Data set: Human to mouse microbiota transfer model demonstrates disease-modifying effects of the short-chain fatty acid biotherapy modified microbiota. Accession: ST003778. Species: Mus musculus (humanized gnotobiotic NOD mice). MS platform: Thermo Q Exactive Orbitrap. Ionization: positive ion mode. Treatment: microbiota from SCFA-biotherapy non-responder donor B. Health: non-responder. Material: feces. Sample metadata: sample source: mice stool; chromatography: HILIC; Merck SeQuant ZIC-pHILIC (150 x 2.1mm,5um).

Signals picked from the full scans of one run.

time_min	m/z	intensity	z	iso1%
2.70	141.1138	1.3e6	-	-
2.89	121.0651	1.4e6	-	-
3.06	884.5448	2.6e6	1	58
3.08	561.4889	1.9e6	-	-
3.08	740.5205	1.6e6	-	-
3.09	578.5183	3.6e6	-	-
3.12	592.4954	5.4e6	1	40
3.12	580.5340	1.3e6	1	31
3.12	716.5246	1.2e6	-	-
3.14	577.4815	2.3e6	-	-
3.14	568.4963	2.2e6	-	-
3.14	575.4664	1.9e6	-	-
3.15	612.5181	3.8e6	1	43
3.15	658.5422	2.6e6	-	-
3.15	597.5322	2.1e6	-	-
3.15	576.5039	1.5e6	-	-
3.15	606.4734	1.2e6	1	44
3.17	610.5018	3.2e6	1	49
3.17	684.2035	2.0e6	1	69
3.17	559.4723	1.5e6	1	34
3.17	590.4812	1.4e6	-	-
3.17	609.5303	1.3e6	-	-
3.17	617.5166	1.1e6	-	-
3.17	740.5113	1.1e6	-	-
3.18	652.5516	4.3e6	1	48
3.18	682.5397	3.9e6	1	57
3.18	610.1854	3.2e6	1	51
3.18	654.5676	2.9e6	1	42
3.18	648.5220	2.6e6	1	50
3.18	624.4840	2.5e6	1	54
3.18	586.5074	2.2e6	1	50
3.18	436.3223	1.8e6	-	-
3.18	668.5470	1.5e6	1	60
3.18	656.5257	1.4e6	-	-
3.18	739.5000	1.3e6	-	-
3.20	610.5436	5.6e6	-	-
3.20	663.4539	4.2e6	1	49
3.20	536.1667	3.8e6	1	53
3.20	573.4522	2.3e6	-	-
3.20	614.5322	1.2e6	-	-
3.21	608.4713	5.2e6	1	56
3.21	684.5525	3.4e6	1	35
3.21	608.5278	2.6e6	-	-
3.21	759.5728	1.8e6	-	-
3.21	660.5591	1.7e6	1	48
3.21	666.5323	1.4e6	1	49
3.21	761.5884	1.3e6	-	-
3.21	630.5122	1.2e6	-	-
3.21	591.4369	1.2e6	-	-
3.23	596.5281	5.8e6	-	-
3.23	473.3997	1.9e6	1	41
3.23	582.5111	1.4e6	-	-
3.23	659.5451	1.3e6	-	-
3.23	641.5132	1.2e6	-	-
3.23	810.6007	1.2e6	1	65
3.24	611.5467	2.7e6	-	-
3.24	639.5752	2.2e6	-	-
3.24	602.4996	2.1e6	-	-
3.24	628.5145	2.0e6	-	-
3.24	878.5689	1.7e6	1	65
3.24	682.4868	1.1e6	-	-
3.26	626.4979	2.5e6	1	48
3.26	793.5943	1.9e6	1	50
3.26	766.5746	1.6e6	-	-
3.26	593.4943	1.5e6	-	-
3.26	593.2776	1.3e6	-	-
3.27	780.5510	2.1e6	1	75
3.27	447.3479	2.1e6	-	-
3.27	433.2862	1.2e6	-	-
3.29	806.5692	3.6e6	1	54
3.29	396.3479	1.3e6	-	-
3.29	460.4158	1.3e6	-	-
3.29	796.5965	1.2e6	-	-
3.30	422.3280	3.4e6	-	-
3.30	346.2764	2.3e6	-	-
3.30	464.4114	1.5e6	-	-
3.30	790.5742	1.4e6	1	60
3.30	404.2876	1.4e6	-	-
3.30	412.3666	1.1e6	-	-
3.32	413.3784	5.1e6	1	33
3.32	357.3016	4.3e6	1	26
3.32	415.3580	3.1e6	1	29
3.32	401.3425	2.4e6	-	-
3.32	385.3478	2.2e6	-	-
3.32	399.3630	1.9e6	-	-
3.32	338.3421	1.9e6	-	-
3.32	808.5827	1.8e6	1	50
3.32	450.3951	1.7e6	-	-
3.32	419.3526	1.5e6	-	-
3.32	585.4741	1.5e6	-	-
3.32	425.3780	1.2e6	1	33
3.32	311.2381	1.2e6	-	-
3.32	598.5415	1.1e6	-	-
3.33	466.3899	4.9e6	1	38
3.33	463.3791	4.7e6	1	43
3.33	782.5695	4.1e6	1	51
3.33	792.5917	3.1e6	-	-
3.33	784.5853	2.8e6	1	41
3.33	497.3242	2.7e6	1	35
3.33	758.5687	2.5e6	-	-
